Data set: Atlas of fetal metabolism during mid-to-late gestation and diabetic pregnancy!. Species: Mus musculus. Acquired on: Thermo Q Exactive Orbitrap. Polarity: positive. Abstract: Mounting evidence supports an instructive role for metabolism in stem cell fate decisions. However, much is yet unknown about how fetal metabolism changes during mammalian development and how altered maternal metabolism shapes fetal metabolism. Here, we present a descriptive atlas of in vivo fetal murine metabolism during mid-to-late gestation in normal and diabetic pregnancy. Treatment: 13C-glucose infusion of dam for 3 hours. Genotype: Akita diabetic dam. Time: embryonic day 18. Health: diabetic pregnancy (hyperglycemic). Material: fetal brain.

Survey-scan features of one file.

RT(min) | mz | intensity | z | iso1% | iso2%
0.18 | 212.1747 | 6.2e4 | - | - | -
0.18 | 167.1540 | 2.6e4 | - | - | -
0.35 | 203.9554 | 3.9e3 | - | - | -
0.46 | 216.1955 | 4.7e3 | - | - | -
0.52 | 171.0547 | 1.0e4 | - | - | -
0.52 | 278.0834 | 5.1e3 | - | - | -
0.52 | 645.1244 | 4.7e3 | - | - | -
0.52 | 205.1180 | 4.4e3 | - | - | -
0.52 | 268.1033 | 4.4e3 | - | - | -
0.58 | 212.0139 | 7.8e4 | - | - | -
0.58 | 157.1697 | 5.2e4 | 1 | 11 | -
0.58 | 212.1354 | 1.7e4 | - | - | -
0.58 | 233.9816 | 6.1e3 | - | - | -
0.58 | 187.1326 | 5.2e3 | - | - | -
0.69 | 283.1644 | 6.1e3 | - | - | -
0.69 | 299.2572 | 4.3e3 | - | - | -
0.81 | 238.1545 | 5.8e3 | - | - | -
0.81 | 215.1385 | 4.4e3 | - | - | -
0.86 | 212.1299 | 6.6e4 | - | - | -
0.86 | 171.1201 | 6.9e3 | - | - | -
0.86 | 118.0999 | 6.0e3 | - | - | -
0.86 | 91.0546 | 4.8e3 | - | - | -
0.92 | 212.1053 | 4.5e4 | - | - | -
0.92 | 171.1733 | 8.7e3 | - | - | -
0.92 | 113.0598 | 4.7e3 | - | - | -
0.92 | 118.0907 | 4.1e3 | - | - | -
0.92 | 167.1469 | 3.9e3 | - | - | -
0.92 | 240.1352 | 3.9e3 | - | - | -
0.98 | 212.0614 | 7.4e4 | - | - | -
0.98 | 213.1799 | 5.5e3 | - | - | -
0.98 | 207.1335 | 5.2e3 | - | - | -
0.98 | 204.1593 | 4.2e3 | - | - | -
0.98 | 224.0909 | 3.8e3 | - | - | -
1.03 | 209.1285 | 4.8e3 | - | - | -
1.03 | 177.0856 | 4.2e3 | - | - | -
1.09 | 234.1712 | 6.5e3 | - | - | -
1.09 | 89.0713 | 4.8e3 | - | - | -
1.09 | 319.1656 | 4.7e3 | - | - | -
1.09 | 382.0394 | 4.3e3 | - | - | -
1.20 | 229.1261 | 4.2e3 | - | - | -
1.26 | 212.0906 | 1.4e5 | - | - | -
1.26 | 315.1575 | 1.1e5 | - | - | -
1.26 | 423.2478 | 5.0e3 | - | - | -
1.32 | 212.1271 | 7.6e4 | - | - | -
1.32 | 212.0110 | 7.5e4 | - | - | -
1.46 | 89.6179 | 2.1e5 | - | - | -
1.46 | 740.5210 | 2.0e5 | - | - | -
1.46 | 536.1647 | 2.0e5 | - | - | -
1.46 | 830.5685 | 1.9e5 | - | - | -
1.46 | 87.0628 | 1.9e5 | - | - | -
1.46 | 391.2834 | 1.7e5 | - | - | -
1.46 | 724.5267 | 1.6e5 | - | - | -
1.46 | 389.2527 | 1.4e5 | - | - | -
1.46 | 81.2815 | 1.4e5 | - | - | -
1.51 | 385.2726 | 2.3e5 | - | - | -
1.51 | 664.4598 | 2.1e5 | - | - | -
1.51 | 81.6180 | 2.1e5 | - | - | -
1.51 | 304.2475 | 2.0e5 | - | - | -
1.51 | 71.0848 | 1.9e5 | - | - | -
1.51 | 526.4305 | 1.9e5 | - | - | -
1.51 | 774.5405 | 1.8e5 | - | - | -
1.51 | 78.6149 | 1.8e5 | - | - | -
1.51 | 84.3961 | 1.8e5 | - | - | -
1.51 | 81.6169 | 1.6e5 | - | - | -
1.51 | 747.6071 | 1.6e5 | - | - | -
1.51 | 364.3412 | 1.6e5 | - | - | -
1.51 | 496.4198 | 1.5e5 | - | - | -
1.51 | 570.4560 | 1.4e5 | - | - | -
1.51 | 85.5072 | 1.4e5 | - | - | -
1.51 | 84.7315 | 1.3e5 | - | - | -
1.51 | 78.3910 | 1.1e5 | - | - | -
1.56 | 356.2787 | 2.2e5 | - | - | -
1.56 | 676.4904 | 2.2e5 | - | - | -
1.56 | 408.3677 | 2.1e5 | - | - | -
1.56 | 742.5514 | 1.8e5 | - | - | -
1.56 | 447.3465 | 1.6e5 | - | - | -
1.56 | 424.3623 | 1.5e5 | - | - | -
1.56 | 299.2476 | 1.5e5 | - | - | -
1.56 | 637.3026 | 1.5e5 | - | - | -
1.56 | 306.2992 | 1.3e5 | - | - | -
1.56 | 240.2316 | 1.0e5 | - | - | -
1.61 | 70.0651 | 2.3e5 | - | - | -
1.61 | 153.0907 | 2.2e5 | - | - | -
1.61 | 261.2208 | 2.2e5 | - | - | -
1.61 | 561.8863 | 2.2e5 | - | - | -
1.61 | 256.3714 | 2.2e5 | - | - | -
1.61 | 370.2770 | 2.1e5 | - | - | -
1.61 | 611.5345 | 2.1e5 | - | - | -
1.61 | 141.1366 | 2.0e5 | - | - | -
1.61 | 296.2945 | 1.8e5 | - | - | -
1.61 | 70.8198 | 1.6e5 | - | - | -
1.61 | 380.3362 | 1.5e5 | - | - | -
1.61 | 256.8499 | 1.5e5 | - | - | -
1.61 | 468.3888 | 1.5e5 | - | - | -
1.61 | 149.0230 | 1.4e5 | - | - | -
1.61 | 149.1322 | 1.4e5 | - | - | -
1.61 | 451.1630 | 1.1e5 | - | - | -
1.66 | 226.2163 | 2.1e5 | - | - | -
1.66 | 196.1693 | 1.8e5 | - | - | -
1.66 | 729.5885 | 1.8e5 | - | - | -
1.66 | 308.2064 | 1.8e5 | - | - | -
1.66 | 97.1004 | 1.4e5 | - | - | -
1.71 | 71.0853 | 2.2e5 | - | - | -
1.71 | 224.2006 | 1.8e5 | - | - | -
1.71 | 210.1850 | 1.7e5 | - | - | -
1.71 | 436.1955 | 1.7e5 | - | - | -
1.76 | 526.2920 | 2.1e5 | - | - | -
1.76 | 290.2105 | 2.0e5 | - | - | -
1.76 | 228.1591 | 1.9e5 | - | - | -
1.76 | 300.2893 | 1.9e5 | - | - | -
1.76 | 326.3242 | 1.8e5 | - | - | -
1.76 | 248.1641 | 1.7e5 | - | - | -
1.76 | 288.2527 | 1.7e5 | - | - | -
1.76 | 502.2927 | 1.6e5 | - | - | -
1.76 | 299.4435 | 1.6e5 | - | - | -
1.76 | 480.3076 | 1.6e5 | - | - | -
1.81 | 216.1954 | 2.2e5 | - | - | -
1.81 | 309.2258 | 1.8e5 | - | - | -
1.81 | 199.1801 | 1.1e5 | - | - | -
1.81 | 183.1491 | 9.7e4 | - | - | -
1.86 | 109.1013 | 2.2e5 | - | - | -
1.86 | 244.2268 | 2.0e5 | - | - | -
1.86 | 155.1063 | 1.9e5 | - | - | -
1.86 | 388.2534 | 1.8e5 | - | - | -
1.86 | 400.3412 | 1.6e5 | - | - | -
1.86 | 207.1376 | 1.5e5 | - | - | -
1.86 | 226.1796 | 1.4e5 | - | - | -
1.86 | 180.1014 | 1.1e5 | - | - | -
1.91 | 292.2111 | 1.6e5 | - | - | -
1.91 | 136.1046 | 1.6e5 | - | - | -
1.91 | 177.1117 | 8.0e4 | - | - | -
1.91 | 168.1381 | 7.5e4 | - | - | -
1.91 | 135.1167 | 7.3e4 | - | - | -
1.91 | 153.1272 | 7.1e4 | - | - | -
1.96 | 198.1487 | 2.3e5 | - | - | -
1.96 | 239.1750 | 2.1e5 | - | - | -
1.96 | 207.1489 | 1.5e5 | - | - | -
1.96 | 230.1396 | 1.5e5 | - | - | -
1.96 | 258.2702 | 1.1e5 | - | - | -
1.96 | 219.1742 | 6.8e4 | - | - | -
2.01 | 158.1173 | 1.9e5 | - | - | -
2.01 | 186.1122 | 1.8e5 | - | - | -
2.01 | 167.1064 | 1.5e5 | - | - | -
2.01 | 143.1065 | 1.2e5 | - | - | -
2.01 | 218.1386 | 1.0e5 | - | - | -
2.01 | 199.1441 | 8.5e4 | - | - | -
2.01 | 118.0651 | 8.5e4 | - | - | -
2.01 | 383.2167 | 6.7e4 | - | - | -
2.06 | 114.0915 | 2.4e5 | - | - | -
2.06 | 282.2480 | 2.1e5 | - | - | -
2.06 | 192.1246 | 1.7e5 | - | - | -
2.06 | 124.0869 | 1.6e5 | - | - | -
2.06 | 172.1159 | 1.5e5 | - | - | -
2.06 | 282.3130 | 1.5e5 | - | - | -
2.06 | 194.1173 | 1.5e5 | - | - | -
2.11 | 201.0851 | 2.0e5 | - | - | -
2.11 | 383.3259 | 1.9e5 | 1 | 23 | -
2.11 | 280.3906 | 1.4e5 | - | - | -
2.11 | 125.0709 | 8.5e4 | - | - | -
2.11 | 299.1693 | 6.1e4 | - | - | -
2.11 | 320.2341 | 5.9e4 | - | - | -
2.11 | 194.1384 | 3.5e4 | - | - | -
2.16 | 197.0933 | 1.5e5 | - | - | -
2.16 | 152.0471 | 1.0e5 | - | - | -
2.16 | 201.1916 | 8.2e4 | - | - | -
2.16 | 280.3146 | 7.2e4 | - | - | -
2.16 | 433.3301 | 6.4e4 | - | - | -
2.22 | 462.2969 | 2.1e5 | - | - | -
2.22 | 151.0963 | 9.9e4 | - | - | -
2.22 | 591.3628 | 7.6e4 | - | - | -
2.22 | 168.1227 | 7.2e4 | - | - | -
2.22 | 251.1024 | 6.4e4 | - | - | -
2.22 | 136.0214 | 5.7e4 | - | - | -
2.22 | 162.1123 | 5.5e4 | - | - | -
2.22 | 275.1053 | 4.6e4 | - | - | -
2.22 | 445.1642 | 4.3e4 | - | - | -
2.27 | 192.0687 | 1.9e5 | - | - | -
2.27 | 130.0862 | 1.0e5 | - | - | -
2.27 | 156.1018 | 8.6e4 | - | - | -
2.27 | 203.1386 | 8.5e4 | - | - | -
2.32 | 208.1542 | 2.0e5 | - | - | -
2.32 | 280.1358 | 8.9e4 | - | - | -
2.32 | 222.0792 | 5.9e4 | - | - | -
2.32 | 518.3388 | 4.9e4 | - | - | -
2.32 | 784.3841 | 4.6e4 | - | - | -
2.32 | 171.1203 | 3.8e4 | - | - | -
2.32 | 208.1904 | 3.5e4 | - | - | -
2.38 | 579.3674 | 1.0e5 | - | - | -
2.38 | 400.2433 | 9.8e4 | - | - | -
2.38 | 86.0605 | 8.5e4 | - | - | -
2.38 | 132.1019 | 8.1e4 | - | - | -
2.38 | 509.1838 | 7.2e4 | - | - | -
2.38 | 134.0810 | 6.0e4 | - | - | -
2.38 | 180.0652 | 5.0e4 | - | - | -
2.38 | 201.0811 | 4.9e4 | - | - | -
2.38 | 190.0496 | 4.7e4 | - | - | -
2.38 | 202.0529 | 4.4e4 | - | - | -
2.38 | 277.1181 | 4.3e4 | - | - | -
2.38 | 155.0813 | 4.0e4 | - | - | -
2.38 | 115.0755 | 2.9e4 | - | - | -
